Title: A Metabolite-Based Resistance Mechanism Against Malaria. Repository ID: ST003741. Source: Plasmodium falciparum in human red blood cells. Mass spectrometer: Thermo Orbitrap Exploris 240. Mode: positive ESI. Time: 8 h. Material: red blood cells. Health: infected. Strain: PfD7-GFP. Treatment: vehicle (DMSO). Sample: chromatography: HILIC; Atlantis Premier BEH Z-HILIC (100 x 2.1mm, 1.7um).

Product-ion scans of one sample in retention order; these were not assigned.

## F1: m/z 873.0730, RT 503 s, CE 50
<mz_array>307.4038 795.2712</mz_array>
<intensity_array>1.000 0.983</intensity_array>

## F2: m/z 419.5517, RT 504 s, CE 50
<mz_array>51.0627 208.8307 344.7322 396.9895</mz_array>
<intensity_array>0.932 0.951 1.000 0.972</intensity_array>

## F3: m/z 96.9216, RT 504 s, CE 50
<mz_array>48.5214 49.9111 84.9475</mz_array>
<intensity_array>0.965 1.000 0.973</intensity_array>

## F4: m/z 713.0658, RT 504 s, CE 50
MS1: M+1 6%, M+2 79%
<mz_array>91.2387 303.8174 450.6943</mz_array>
<intensity_array>0.773 0.808 1.000</intensity_array>

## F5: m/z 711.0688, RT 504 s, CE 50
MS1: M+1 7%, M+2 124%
<mz_array>102.0067</mz_array>
<intensity_array>1.000</intensity_array>

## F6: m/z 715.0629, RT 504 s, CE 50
<mz_array>202.2521 398.1231 423.4247 619.0355</mz_array>
<intensity_array>0.834 0.909 1.000 0.910</intensity_array>

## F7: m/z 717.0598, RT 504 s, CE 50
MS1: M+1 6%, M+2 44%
<mz_array>75.9340 187.6299 214.2935 228.4216 263.1520</mz_array>
<intensity_array>0.606 0.578 0.627 1.000 0.634</intensity_array>

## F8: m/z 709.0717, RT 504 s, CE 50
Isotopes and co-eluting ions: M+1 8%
<mz_array>74.6155 101.3767 206.0198 274.7364</mz_array>
<intensity_array>0.944 0.902 0.905 1.000</intensity_array>

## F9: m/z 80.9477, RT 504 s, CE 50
<mz_array>49.7465 62.3418 66.0859 69.0565 80.9478</mz_array>
<intensity_array>0.038 0.034 0.039 0.043 1.000</intensity_array>

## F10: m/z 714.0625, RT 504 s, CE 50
<mz_array>118.8489 128.3790 139.2579 215.0779 459.3721</mz_array>
<intensity_array>0.985 0.941 0.933 0.942 1.000</intensity_array>

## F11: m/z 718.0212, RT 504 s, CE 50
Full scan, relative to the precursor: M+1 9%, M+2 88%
<mz_array>94.1486 130.1641 534.3148</mz_array>
<intensity_array>1.000 0.785 0.891</intensity_array>

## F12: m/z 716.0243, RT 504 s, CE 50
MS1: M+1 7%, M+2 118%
<mz_array>228.4167 421.0442 470.5608</mz_array>
<intensity_array>1.000 0.722 0.887</intensity_array>

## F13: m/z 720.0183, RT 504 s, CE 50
<mz_array>75.6090 373.3972 446.9935</mz_array>
<intensity_array>0.797 1.000 0.869</intensity_array>

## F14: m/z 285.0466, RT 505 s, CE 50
<mz_array>54.3996 56.9066 119.5335 122.6139 165.9262</mz_array>
<intensity_array>0.969 0.887 0.816 0.928 1.000</intensity_array>

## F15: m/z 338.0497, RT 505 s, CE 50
<mz_array>56.7401 57.1751 69.1659 88.9013 112.4353 125.7084 158.4079 183.5394 188.8859 201.8498 231.6566</mz_array>
<intensity_array>0.841 0.756 1.000 0.982 0.819 0.898 0.905 0.773 0.874 0.832 0.902</intensity_array>

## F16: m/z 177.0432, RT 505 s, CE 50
<mz_array>47.8580 145.6510 151.1972</mz_array>
<intensity_array>0.837 0.912 1.000</intensity_array>

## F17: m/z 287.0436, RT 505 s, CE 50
<mz_array>74.3403 112.6447 116.4250 126.5076 165.4939</mz_array>
<intensity_array>0.931 0.902 0.897 1.000 0.939</intensity_array>

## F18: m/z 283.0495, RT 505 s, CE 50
<mz_array>51.5711 77.0838 77.2052 100.4911 111.5024 188.5062</mz_array>
<intensity_array>0.737 0.766 0.837 1.000 0.653 0.807</intensity_array>

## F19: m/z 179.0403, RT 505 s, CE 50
<mz_array>70.5196 104.3310 104.8291</mz_array>
<intensity_array>1.000 0.876 0.839</intensity_array>

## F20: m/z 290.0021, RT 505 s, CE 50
<mz_array>65.0432 66.6180 76.4135 99.3956 100.5515 104.7982 228.4241</mz_array>
<intensity_array>0.631 0.583 0.700 0.583 0.737 0.618 1.000</intensity_array>

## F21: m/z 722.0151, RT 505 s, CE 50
<mz_array>88.0488 93.8803 96.3793 96.7338 127.1082</mz_array>
<intensity_array>0.970 0.954 1.000 0.956 0.939</intensity_array>

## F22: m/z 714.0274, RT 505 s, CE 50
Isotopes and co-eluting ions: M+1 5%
<mz_array>86.9301 228.4325 406.2942 564.5102</mz_array>
<intensity_array>0.852 1.000 0.795 0.992</intensity_array>

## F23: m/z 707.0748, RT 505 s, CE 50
<mz_array>94.4067 122.2437 123.7722 139.1944 191.2115 266.4042 393.0591 621.3185</mz_array>
<intensity_array>0.970 0.756 0.873 0.831 0.837 0.887 0.965 1.000</intensity_array>

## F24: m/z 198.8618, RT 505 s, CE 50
<mz_array>74.0967 80.9478 82.9450 91.0885 127.1201 170.9456</mz_array>
<intensity_array>0.213 1.000 0.418 0.073 0.073 0.078</intensity_array>

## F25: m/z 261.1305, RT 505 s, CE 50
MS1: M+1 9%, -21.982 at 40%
<mz_array>82.9449 84.0444 86.0966 88.1199 120.0168 121.0601 187.8028 231.1890 261.1305</mz_array>
<intensity_array>0.342 0.280 0.316 0.155 0.199 0.177 0.191 0.181 1.000</intensity_array>

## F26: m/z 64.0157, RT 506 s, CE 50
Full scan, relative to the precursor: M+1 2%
<mz_array>46.4748 48.3607 53.5288 57.9138 64.0157</mz_array>
<intensity_array>0.088 0.095 0.103 0.094 1.000</intensity_array>

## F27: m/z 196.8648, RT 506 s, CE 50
<mz_array>44.5915 46.7171 52.8830 54.2038 57.8219 80.9478 99.5751 147.0843</mz_array>
<intensity_array>0.034 0.039 0.039 0.035 0.032 1.000 0.044 0.036</intensity_array>

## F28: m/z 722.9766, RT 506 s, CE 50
<mz_array>80.9479 113.6903 265.7366</mz_array>
<intensity_array>1.000 0.613 0.624</intensity_array>

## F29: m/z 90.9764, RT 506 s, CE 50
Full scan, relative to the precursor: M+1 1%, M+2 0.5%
<mz_array>47.6117 49.4860 90.9768</mz_array>
<intensity_array>0.254 0.321 1.000</intensity_array>

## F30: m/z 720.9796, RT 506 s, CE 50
<mz_array>80.9480 107.8878 317.0570 463.0970 516.0272</mz_array>
<intensity_array>1.000 0.584 0.530 0.573 0.543</intensity_array>

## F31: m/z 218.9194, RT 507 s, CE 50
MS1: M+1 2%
<mz_array>80.9481 82.9448 90.9765 128.8791 143.1078 187.8118 195.9215</mz_array>
<intensity_array>0.018 1.000 0.208 0.014 0.016 0.013 0.014</intensity_array>

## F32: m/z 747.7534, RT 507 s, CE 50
<mz_array>94.5450 94.5536 102.7138 121.6697 124.4986 148.5025 229.7226 633.8384</mz_array>
<intensity_array>0.960 0.958 0.936 0.931 0.937 1.000 0.857 0.959</intensity_array>

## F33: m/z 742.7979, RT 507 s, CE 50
<mz_array>80.9479 82.9449 267.2301 295.3481 425.1017</mz_array>
<intensity_array>1.000 0.368 0.230 0.205 0.234</intensity_array>

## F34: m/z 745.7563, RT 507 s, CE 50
<mz_array>120.2160 221.4719 395.3170 635.9966</mz_array>
<intensity_array>0.950 0.800 0.806 1.000</intensity_array>

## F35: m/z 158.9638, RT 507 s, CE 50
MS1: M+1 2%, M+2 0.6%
<mz_array>45.7011 51.0510 74.5842 90.9765 96.9239 124.5471</mz_array>
<intensity_array>0.023 0.028 0.026 1.000 0.023 0.021</intensity_array>

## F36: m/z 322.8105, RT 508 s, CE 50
<mz_array>57.5454 64.3582 80.9478 121.1831 188.6169</mz_array>
<intensity_array>0.044 0.044 1.000 0.040 0.041</intensity_array>

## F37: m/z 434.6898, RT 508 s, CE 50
<mz_array>52.9592 80.9475 82.9452 90.8708 116.1475 127.8561 160.0707 164.0869</mz_array>
<intensity_array>0.191 1.000 0.686 0.216 0.225 0.195 0.186 0.203</intensity_array>

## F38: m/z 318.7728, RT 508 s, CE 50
<mz_array>78.5271 80.9480 82.9450 86.9963 94.1797 172.5285 201.4125 288.4012</mz_array>
<intensity_array>0.410 0.875 1.000 0.461 0.492 0.500 0.405 0.396</intensity_array>

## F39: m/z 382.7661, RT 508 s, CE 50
<mz_array>52.7131 54.7649 65.8441 67.7441 70.0537 80.9478 82.9451 87.1617 116.4253</mz_array>
<intensity_array>0.060 0.065 0.073 0.065 0.088 1.000 0.192 0.072 0.068</intensity_array>

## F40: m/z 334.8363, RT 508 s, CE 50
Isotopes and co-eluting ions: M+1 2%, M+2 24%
<mz_array>80.9478 82.9448 90.9769 262.1132 283.3469</mz_array>
<intensity_array>1.000 0.517 0.225 0.059 0.051</intensity_array>

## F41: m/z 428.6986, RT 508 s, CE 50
<mz_array>80.9480 91.4575 234.3672 334.3844</mz_array>
<intensity_array>1.000 0.245 0.234 0.224</intensity_array>

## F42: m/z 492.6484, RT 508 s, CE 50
<mz_array>61.3211 68.6544 77.1641 80.9479 82.9449 87.8110 108.4873 192.9281</mz_array>
<intensity_array>0.541 0.708 0.503 1.000 0.764 0.478 0.525 0.521</intensity_array>

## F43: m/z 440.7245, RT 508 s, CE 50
<mz_array>56.1254 75.5048 80.9477 82.9447 87.7869 121.3966</mz_array>
<intensity_array>0.105 0.095 1.000 0.202 0.114 0.097</intensity_array>

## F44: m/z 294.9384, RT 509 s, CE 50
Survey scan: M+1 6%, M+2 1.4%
<mz_array>68.1122 73.0929 90.9765 122.2610 158.9636 193.7154</mz_array>
<intensity_array>0.019 0.021 1.000 0.022 0.180 0.020</intensity_array>

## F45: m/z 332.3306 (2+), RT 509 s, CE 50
<mz_array>74.4350 80.9477 86.0232 90.9767 91.0541 92.0231 92.0579 101.4809 128.0722 148.1557 166.4983 240.2684 241.2721 325.7229 332.3312 376.7170 556.8553</mz_array>
<intensity_array>0.040 0.853 0.047 0.091 1.000 0.044 0.064 0.040 0.042 0.043 0.043 0.286 0.065 0.044 0.769 0.040 0.052</intensity_array>

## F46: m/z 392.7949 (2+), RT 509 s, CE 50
<mz_array>82.9448 97.2644 105.0145 109.6763 206.8949 208.8905 385.2496 520.5294</mz_array>
<intensity_array>1.000 0.267 0.288 0.280 0.295 0.442 0.280 0.300</intensity_array>

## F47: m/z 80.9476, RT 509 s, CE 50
<mz_array>80.9478</mz_array>
<intensity_array>1.000</intensity_array>

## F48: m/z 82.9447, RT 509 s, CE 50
<mz_array>42.0338 46.2976 50.7468 52.6253 67.4519 76.4653 82.9448</mz_array>
<intensity_array>0.362 0.016 0.020 0.016 0.017 0.019 1.000</intensity_array>

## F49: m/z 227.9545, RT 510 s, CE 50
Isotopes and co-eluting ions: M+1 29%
<mz_array>68.0839 90.9765 91.9800</mz_array>
<intensity_array>0.031 1.000 0.529</intensity_array>

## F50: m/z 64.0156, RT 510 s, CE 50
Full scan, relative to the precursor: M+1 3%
<mz_array>56.2361 58.2887 58.8384 64.0157</mz_array>
<intensity_array>0.078 0.075 0.086 1.000</intensity_array>

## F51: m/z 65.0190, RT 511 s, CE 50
<mz_array>40.6513 48.6824 58.5753</mz_array>
<intensity_array>1.000 0.932 0.998</intensity_array>
